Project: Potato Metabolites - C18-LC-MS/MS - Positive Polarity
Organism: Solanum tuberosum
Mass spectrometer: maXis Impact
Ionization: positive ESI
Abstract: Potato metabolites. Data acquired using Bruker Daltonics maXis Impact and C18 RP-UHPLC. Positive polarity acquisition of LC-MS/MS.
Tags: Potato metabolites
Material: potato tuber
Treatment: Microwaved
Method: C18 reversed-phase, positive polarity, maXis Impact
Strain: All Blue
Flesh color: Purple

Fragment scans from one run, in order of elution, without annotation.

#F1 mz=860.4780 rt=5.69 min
<peaks>
(860.4769,999)
(697.2994,29)
(509.1442,21)
(228.1359,19)
(110.0746,18)
(365.0978,18)
(136.0746,17)
(645.2543,16)
(698.3143,15)
(240.1378,15)
(858.4512,15)
(366.1143,14)
(154.1657,13)
(299.1915,13)
(309.1352,13)
(427.2457,12)
(831.1085,12)
(518.2543,12)
</peaks>

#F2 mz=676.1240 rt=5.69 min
<peaks>
(185.1646,999)
(227.1016,988)
(213.1594,762)
(199.1073,623)
(136.0749,492)
(326.1702,308)
(147.1107,198)
(86.0961,193)
(201.1228,193)
(129.1007,181)
(228.1052,140)
(214.1618,125)
(186.1680,120)
(211.1437,117)
(594.8152,115)
(137.0797,112)
(595.3189,92)
(340.1854,92)
</peaks>

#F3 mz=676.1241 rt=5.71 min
<peaks>
(185.1641,999)
(227.1021,970)
(199.1077,699)
(136.0742,669)
(213.1592,648)
(326.1713,196)
(201.1244,194)
(130.0840,181)
(211.1411,163)
(228.1053,136)
(86.0958,132)
(186.1659,119)
(260.1955,111)
(326.2390,97)
(233.1518,93)
(595.0669,92)
(350.2185,88)
(214.1580,83)
</peaks>

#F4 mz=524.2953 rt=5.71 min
<peaks>
(398.3412,999)
(399.3447,306)
(145.0486,51)
(129.0550,51)
(400.3491,43)
(127.0393,39)
(97.0302,30)
(147.0644,28)
(109.0282,21)
(453.7468,21)
(136.0744,20)
(255.0877,19)
(258.1009,19)
(163.0582,18)
(85.0284,18)
(129.1024,17)
(86.0357,15)
(197.1250,15)
</peaks>

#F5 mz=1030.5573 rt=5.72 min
<peaks>
(1030.5579,999)
(129.0985,46)
(317.0707,29)
(1026.2831,25)
(145.1065,24)
(261.2030,24)
(427.2685,24)
(121.1008,23)
(1025.2262,23)
(428.2160,23)
(1027.5385,23)
(121.0841,22)
(835.1141,22)
(293.1033,22)
(383.3147,22)
(955.3079,22)
(111.1197,21)
(1026.5278,21)
</peaks>

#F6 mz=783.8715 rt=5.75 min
<peaks>
(488.1711,999)
(240.0952,731)
(258.1081,450)
(183.1446,353)
(129.1015,324)
(201.0572,298)
(205.1034,280)
(147.0442,266)
(244.1295,251)
(389.1463,249)
(389.1783,235)
(323.0896,218)
(371.1443,218)
(278.1142,215)
(129.0632,203)
(201.1271,191)
(170.1140,189)
(121.0637,186)
</peaks>

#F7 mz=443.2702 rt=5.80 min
<peaks>
(398.3419,999)
(399.3450,269)
(400.3476,37)
(129.0546,27)
(85.0293,27)
</peaks>

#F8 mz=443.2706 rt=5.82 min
<peaks>
(398.3417,999)
(399.3445,286)
(400.3491,44)
(129.0545,35)
(85.0288,30)
(98.0962,14)
(97.0291,11)
(127.0377,11)
</peaks>

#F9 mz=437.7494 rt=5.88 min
<peaks>
(398.3419,999)
(399.3446,293)
(400.3524,79)
(98.0963,77)
(437.7504,71)
(129.0539,56)
(111.0422,50)
(85.0288,43)
(147.0650,29)
(380.3310,24)
(239.0903,22)
(157.0493,21)
(95.0486,21)
(127.0395,20)
(111.0676,19)
(213.0745,17)
(308.6837,17)
(113.0249,17)
</peaks>

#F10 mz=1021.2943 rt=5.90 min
<peaks>
(1021.2941,999)
(226.1544,433)
(129.1031,202)
(227.1590,150)
(325.1136,133)
(197.1282,112)
(169.1321,107)
(1016.5436,105)
(1016.7758,99)
(183.1492,90)
(199.1125,88)
(274.1064,87)
(227.1998,83)
(853.5123,78)
(145.0853,72)
(852.5122,72)
(1017.0199,71)
(189.0809,68)
</peaks>

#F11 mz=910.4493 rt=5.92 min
<peaks>
(325.1117,999)
(163.0608,934)
(227.2012,873)
(145.0488,562)
(390.2656,253)
(127.0390,249)
(209.1893,244)
(344.2641,173)
(185.0910,152)
(165.0674,145)
(211.1430,144)
(146.0521,129)
(271.0878,126)
(384.1880,123)
(228.2061,121)
(128.0405,119)
(326.1146,118)
(395.2174,111)
</peaks>

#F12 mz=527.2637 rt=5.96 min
<peaks>
(120.0805,999)
(173.1283,499)
(110.0712,430)
(217.1329,396)
(166.0859,361)
(253.0922,231)
(121.0828,215)
(245.1275,177)
(338.1810,146)
(368.1213,142)
(129.1009,109)
(103.0555,89)
(422.2026,89)
(414.1874,80)
(496.2245,78)
(355.1545,76)
(456.1951,74)
(522.2633,73)
</peaks>

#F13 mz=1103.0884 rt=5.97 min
<peaks>
(1103.0936,999)
(325.1168,86)
(425.2347,73)
(1094.5679,64)
(454.2676,63)
(163.0675,59)
(197.1241,58)
(186.1302,54)
(867.5435,54)
(110.0993,54)
(326.1128,51)
(732.3969,51)
(990.0555,50)
(171.1269,48)
(287.1709,48)
(940.4864,48)
(1073.5111,48)
(519.8911,47)
</peaks>

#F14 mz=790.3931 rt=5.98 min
<peaks>
(217.1320,999)
(245.1280,883)
(509.2740,847)
(173.1278,493)
(344.1955,442)
(707.8530,427)
(790.3855,422)
(265.1545,404)
(708.3513,402)
(338.1808,389)
(129.1022,325)
(110.0723,320)
(253.0931,313)
(453.2108,305)
(120.0838,280)
(528.2471,265)
(522.2581,257)
(601.7740,249)
</peaks>

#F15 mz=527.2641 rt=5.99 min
<peaks>
(120.0804,999)
(173.1270,458)
(110.0713,457)
(166.0856,438)
(217.1325,278)
(253.0912,202)
(245.1289,177)
(338.1810,167)
(121.0828,145)
(129.1032,129)
(414.1853,108)
(149.0629,103)
(237.1323,98)
(368.1180,95)
(359.1574,94)
(522.2598,84)
(453.2061,80)
(174.1287,76)
</peaks>

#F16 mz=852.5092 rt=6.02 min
<peaks>
(852.5079,999)
(850.4900,42)
(129.1044,9)
(141.1010,7)
(86.0958,7)
</peaks>

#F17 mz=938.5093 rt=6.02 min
<peaks>
(938.5106,999)
(894.5199,49)
(895.5219,27)
(896.5217,12)
(189.0741,11)
(380.3296,9)
(398.3423,6)
</peaks>

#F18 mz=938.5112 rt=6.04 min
<peaks>
(938.5104,999)
(894.5165,78)
(895.5231,44)
(189.0755,19)
(896.5208,14)
(398.3407,11)
(380.3326,10)
(834.4997,7)
(734.4473,5)
</peaks>

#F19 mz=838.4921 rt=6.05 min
<peaks>
(838.4930,999)
(136.0763,18)
(295.1624,13)
(201.1204,12)
(229.1178,8)
(217.1298,7)
(129.1059,6)
(165.0868,6)
(279.0972,6)
(298.1773,5)
</peaks>

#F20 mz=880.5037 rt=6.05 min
<peaks>
(880.5036,999)
(195.1618,27)
(121.1038,24)
(263.1541,24)
(145.0443,22)
(836.5225,22)
(120.0820,18)
(245.1354,18)
(226.1296,17)
(558.3041,17)
(171.1216,17)
(203.7627,16)
(878.8239,16)
(746.7464,16)
(110.0936,15)
(865.5763,15)
(273.2019,15)
(429.3028,15)
</peaks>

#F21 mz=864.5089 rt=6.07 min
<peaks>
(864.5073,999)
(136.0764,48)
(227.1030,39)
(199.1038,29)
(263.1393,28)
(116.0725,28)
(218.1286,27)
(132.1021,24)
(326.1686,21)
(295.1644,20)
(211.1445,20)
(87.0531,19)
(862.4765,19)
(84.0432,18)
(187.1462,18)
(862.2119,18)
(755.3563,17)
(157.1008,17)
</peaks>

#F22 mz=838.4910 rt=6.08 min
<peaks>
(838.4943,999)
(129.0996,113)
(136.0755,88)
(86.0966,82)
(187.1129,79)
(201.1237,78)
(287.2039,73)
(198.1351,67)
(169.1024,66)
(315.1959,66)
(227.1001,65)
(137.0807,60)
(163.0558,60)
(183.1471,59)
(187.1447,58)
(167.0805,56)
(201.0852,56)
(317.2122,56)
</peaks>

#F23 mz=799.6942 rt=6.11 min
<peaks>
(213.1584,999)
(227.1013,685)
(185.1659,671)
(199.1059,512)
(326.1711,336)
(183.1502,304)
(718.6336,224)
(211.1406,219)
(136.0752,187)
(718.3810,181)
(718.1301,161)
(326.2428,159)
(746.6541,141)
(186.1681,139)
(86.0988,137)
(228.1059,135)
(514.3665,133)
(129.0981,128)
</peaks>

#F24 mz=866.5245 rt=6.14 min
<peaks>
(866.5245,999)
(116.0711,19)
(864.5101,15)
(245.1316,10)
(509.2742,9)
(187.1433,8)
(143.1166,8)
(864.6055,7)
(863.9048,7)
(147.0424,6)
(217.1344,6)
(120.0789,6)
(242.1479,6)
(263.1365,5)
(836.5457,5)
</peaks>

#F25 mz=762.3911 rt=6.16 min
<peaks>
(157.1325,999)
(185.1301,652)
(245.1277,608)
(314.1696,496)
(736.4423,478)
(622.0188,446)
(512.3500,441)
(344.1924,418)
(186.1353,398)
(217.1328,366)
(393.2501,361)
(215.1309,256)
(268.1668,242)
(213.1001,213)
(86.0966,208)
(640.3882,208)
(491.2769,199)
(147.1104,187)
</peaks>

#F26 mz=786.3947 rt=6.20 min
<peaks>
(245.1276,999)
(217.1339,797)
(173.1278,576)
(344.1973,479)
(509.2754,371)
(265.1545,334)
(120.0807,263)
(166.0867,257)
(201.1235,251)
(219.1485,193)
(247.1442,174)
(246.1311,161)
(86.0948,159)
(174.1333,149)
(136.0765,145)
(510.2803,135)
(504.2784,130)
(430.1926,122)
</peaks>

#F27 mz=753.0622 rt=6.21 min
<peaks>
(120.0793,999)
(129.1005,873)
(265.1540,837)
(245.1284,766)
(217.1351,719)
(622.0322,431)
(744.3752,367)
(686.3997,363)
(221.0959,359)
(247.1409,359)
(266.1615,344)
(344.1988,336)
(143.1161,316)
(166.0877,308)
(171.1054,300)
(608.2621,296)
(240.1304,292)
(219.1526,288)
</peaks>

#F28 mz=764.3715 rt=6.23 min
<peaks>
(245.1277,999)
(217.1332,730)
(509.2755,432)
(143.1171,362)
(344.1961,341)
(265.1538,311)
(120.0803,266)
(558.7606,206)
(759.3107,181)
(166.0862,177)
(171.1116,176)
(246.1305,140)
(510.2760,138)
(247.1422,131)
(129.1010,128)
(316.2021,125)
(218.1351,120)
(559.2653,112)
</peaks>

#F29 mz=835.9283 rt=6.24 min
<peaks>
(245.1290,999)
(120.0800,677)
(344.1939,596)
(217.1330,525)
(509.2745,433)
(201.1225,421)
(282.1825,366)
(265.1541,287)
(246.1302,285)
(173.1269,273)
(166.0862,270)
(183.1531,263)
(504.2822,252)
(247.1472,246)
(136.0787,228)
(703.8535,220)
(129.1019,216)
(748.3566,216)
</peaks>

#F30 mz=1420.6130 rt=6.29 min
<peaks>
(1420.6138,999)
(1382.2548,188)
(1414.6176,187)
(245.1293,160)
(1382.5713,155)
(1381.9055,150)
(1383.5959,131)
(1402.9286,118)
(1399.9502,108)
(1410.3701,107)
(1380.2593,105)
(129.1036,100)
(1263.9681,97)
(1403.8843,97)
(799.8749,94)
(1410.6688,93)
(217.1306,91)
(1414.2740,90)
</peaks>
